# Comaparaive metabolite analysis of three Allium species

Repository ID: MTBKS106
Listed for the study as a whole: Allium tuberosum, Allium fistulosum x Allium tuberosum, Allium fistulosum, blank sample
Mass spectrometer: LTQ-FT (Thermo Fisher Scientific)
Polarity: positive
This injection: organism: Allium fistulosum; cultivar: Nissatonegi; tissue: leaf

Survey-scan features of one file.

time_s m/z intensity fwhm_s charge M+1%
1417 412.218 1.5e4 14 - -
1417 609.310 1.1e4 14 - -
1419 1037.552 5.3e4 12 - -
1419 395.191 4.0e4 14 - -
1421 242.074 1.6e4 16 - -
1421 534.053 1.2e4 33 - -
1423 282.101 3.7e4 57 - -
1423 381.036 3.0e4 127 - -
1423 432.020 2.1e4 18 - -
1423 264.090 1.4e4 8 - -
1423 357.065 1.1e4 17 - -
1425 241.074 8.6e4 29 - -
1425 624.261 5.5e4 11 - -
1425 302.020 3.6e4 48 - -
1425 316.092 1.2e4 21 - -
1427 1029.527 5.6e4 11 - -
1427 190.071 2.5e4 70 - -
1427 223.015 1.5e4 43 - -
1429 810.400 6.7e4 27 - -
1429 142.097 4.7e4 31 - -
1432 379.038 6.2e4 290 - -
1432 266.233 4.2e4 40 - -
1432 376.046 1.8e4 50 - -
1432 1118.692 1.1e4 17 - -
1434 810.882 2.5e4 31 - -
1434 558.585 2.0e4 31 - -
1436 378.040 2.7e4 17 - -
1436 460.034 2.2e4 120 - -
1438 223.064 1.9e4 66 - -
1438 610.306 1.4e4 43 - -
1440 645.286 8.1e4 10 2 68
1440 142.098 6.3e4 16 - -
1440 1177.372 4.8e4 9 - -
1440 249.206 4.4e4 101 - -
1440 644.785 4.2e4 12 - -
1440 1213.608 4.0e4 13 - -
1440 195.088 3.1e4 33 - -
1443 1213.572 8.0e4 7 1 35
1443 637.797 6.6e4 9 - -
1443 739.430 4.6e4 8 - -
